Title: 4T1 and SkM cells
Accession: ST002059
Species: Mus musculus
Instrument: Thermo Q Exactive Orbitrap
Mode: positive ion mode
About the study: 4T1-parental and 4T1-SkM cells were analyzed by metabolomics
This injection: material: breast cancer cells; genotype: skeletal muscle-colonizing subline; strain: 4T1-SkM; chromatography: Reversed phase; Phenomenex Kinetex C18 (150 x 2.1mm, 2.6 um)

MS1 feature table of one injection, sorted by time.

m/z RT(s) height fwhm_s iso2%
357.300 136 2.6e3 6 -
87.092 136 2.1e3 9 -
195.174 137 3.3e3 6 -
438.378 137 2.4e3 4 -
399.250 137 5.5e4 2 -
450.261 137 5.8e3 6 -
130.522 137 2.1e3 8 -
190.050 138 1.6e4 2 -
100.063 138 7.7e3 3 -
125.084 138 5.4e3 6 -
94.052 138 5.0e3 4 -
85.067 138 2.7e3 5 -
118.050 138 2.3e3 9 -
775.545 138 2.1e3 5 -
279.159 138 1.2e5 2 -
301.141 138 7.9e4 2 -
317.115 138 7.2e4 2 -
149.023 138 6.8e4 2 -
324.217 138 8.8e3 2 -
193.159 138 2.2e3 6 -
269.247 139 2.8e3 3 -
106.039 139 2.7e3 16 -
305.172 139 2.5e3 3 -
194.096 139 2.5e3 4 -
255.232 139 1.3e4 2 -
328.274 139 3.6e3 9 -
462.861 139 2.0e3 7 -
321.166 140 1.1e4 2 -
214.217 140 6.7e3 2 -
240.232 140 3.9e3 10 -
300.290 140 2.0e3 7 -
258.243 140 3.3e4 3 -
316.285 140 2.9e4 2 -
360.311 140 1.9e4 2 -
291.253 140 6.7e3 2 -
313.235 140 6.3e3 2 -
352.306 140 5.6e3 3 -
335.279 140 4.8e3 3 -
357.261 140 4.1e3 3 -
273.185 140 3.2e3 3 -
422.309 140 3.1e3 4 -
326.197 141 2.6e4 2 -
302.269 141 2.4e4 3 -
247.227 141 1.1e4 2 -
353.138 141 5.7e3 2 -
269.209 141 2.1e3 3 -
283.263 141 7.3e3 3 -
103.955 141 6.7e3 11 -
288.253 141 5.7e3 5 -
324.251 141 3.5e3 2 -
81.988 141 3.4e3 2 -
264.844 141 2.8e3 10 -
492.302 141 2.7e3 8 -
114.893 141 2.3e3 3 -
129.139 142 2.1e3 10 -
272.258 143 1.7e4 2 -
179.093 143 7.6e3 3 -
678.478 143 5.5e3 3 -
590.426 143 8.2e3 3 -
634.452 143 7.4e3 3 -
299.258 143 4.0e3 4 -
740.521 143 2.5e3 4 -
142.967 143 2.2e3 4 -
359.240 144 2.7e4 12 -
546.400 144 8.4e3 2 -
491.299 144 6.6e3 6 -
164.143 144 6.0e3 6 -
551.354 144 2.8e3 3 -
375.214 144 3.0e4 12 5
502.373 144 7.2e3 3 -
172.115 144 4.6e3 3 -
458.347 144 4.2e3 3 -
507.329 144 3.9e3 3 -
463.303 144 3.5e3 3 -
335.198 144 3.0e3 7 -
332.280 144 2.2e3 7 -
485.347 144 2.2e3 3 -
216.923 144 2.0e3 6 -
337.143 145 2.4e4 2 -
125.084 145 8.1e3 5 -
476.277 145 3.3e3 6 -
91.006 145 3.1e3 8 -
214.216 145 5.4e4 2 -
172.133 145 1.1e4 2 -
188.128 145 5.8e3 3 -
227.175 145 5.2e3 4 -
426.261 145 4.8e3 5 -
763.597 145 2.4e3 10 -
284.331 145 2.2e3 11 -
155.107 145 2.1e3 4 -
135.080 145 2.1e3 6 -
207.124 145 2.1e3 8 -
84.057 146 2.2e4 8 -
300.992 146 1.4e4 3 -
255.243 146 8.3e3 2 -
206.190 146 3.7e3 4 -
394.874 146 3.6e3 8 -
321.146 146 2.7e3 6 -
144.982 146 2.8e5 6 41
86.096 146 3.5e4 3 -
242.925 146 1.3e4 5 -
258.899 146 1.0e4 6 -
112.896 146 7.8e3 4 -
156.042 146 6.4e3 14 -
261.131 146 4.3e3 7 -
342.861 146 3.5e3 8 -
127.123 146 3.2e3 12 -
259.151 146 2.9e3 13 -
378.900 146 2.7e3 8 -
329.269 146 2.6e3 3 -
145.979 146 2.5e3 6 -
136.048 146 2.5e3 7 -
128.082 146 2.4e3 10 -
206.886 146 2.3e3 5 -
260.897 146 1.9e3 3 -
815.695 146 1.9e3 5 -
305.268 147 1.1e4 2 -
125.084 147 8.5e3 5 -
261.242 147 8.1e3 2 -
327.251 147 5.2e3 2 -
322.295 147 3.8e3 3 -
232.896 147 3.5e3 4 -
332.331 147 3.3e3 3 -
105.954 147 3.2e3 11 -
248.870 147 3.1e3 6 -
410.848 147 3.1e3 10 -
478.835 147 2.7e3 4 -
137.107 147 2.2e3 6 -
473.251 147 2.2e3 7 -
654.332 147 1.5e5 2 -
696.342 147 1.0e5 2 -
675.261 147 4.3e4 2 -
659.287 147 4.2e4 2 -
682.363 147 2.4e4 2 -
700.314 147 1.4e4 2 -
369.282 147 3.7e3 5 -
453.343 147 2.3e3 5 -
349.177 147 2.1e3 7 -
84.057 148 2.2e4 3 -
409.155 148 6.5e3 2 -
175.002 148 2.7e3 12 -
228.232 148 2.8e4 2 -
114.893 148 3.1e3 16 -
268.263 148 2.3e3 23 -
353.121 150 1.4e4 2 -
172.115 150 6.3e3 2 -
267.268 150 4.3e3 10 -
178.036 150 2.4e3 36 -
168.978 150 2.6e4 3 -
186.004 150 1.8e4 4 11
512.416 150 9.3e3 3 -
556.442 150 7.9e3 4 -
152.017 150 7.0e3 3 -
576.332 150 6.7e3 2 -
354.192 150 5.7e3 4 -
254.248 150 4.6e3 3 -
210.004 150 3.9e3 3 -
407.336 150 3.6e3 5 -
419.315 150 2.8e3 3 -
214.150 150 2.6e3 9 -
142.967 150 2.5e3 4 -
195.088 150 2.4e3 20 -
125.071 151 4.5e4 16 -
86.096 151 2.4e4 3 -
242.925 151 1.3e4 3 -
468.389 151 8.3e3 3 -
424.363 151 7.3e3 3 -
184.112 151 6.8e3 12 -
385.292 151 3.3e3 3 -
644.494 151 3.2e3 4 -
815.695 151 3.0e3 12 -
473.345 151 3.0e3 5 -
335.198 151 2.3e3 3 -
810.599 151 2.1e3 4 -
307.167 151 2.1e3 8 -
105.110 151 2.7e4 3 -
79.990 151 2.4e4 3 -
106.951 151 2.1e4 3 -
94.065 151 1.3e4 4 -
125.084 151 8.8e3 2 -
96.922 151 7.9e3 5 -
91.006 151 6.4e3 4 -
156.042 151 5.9e3 4 -
310.913 151 4.6e3 10 -
151.097 151 4.6e3 4 -
199.990 151 2.7e3 5 -
648.200 151 2.6e3 5 -
783.571 151 2.2e3 14 -
98.060 151 2.2e3 6 -
215.089 151 2.2e3 5 -
452.394 151 2.1e3 4 -
775.545 151 2.0e3 9 -
548.274 152 2.7e4 5 -
363.310 152 7.4e3 5 -
385.273 152 5.2e3 5 -
564.248 152 4.3e3 5 -
292.109 152 3.9e3 3 -
145.122 152 2.1e3 8 -
291.610 153 5.7e3 4 -
608.207 153 5.5e3 5 -
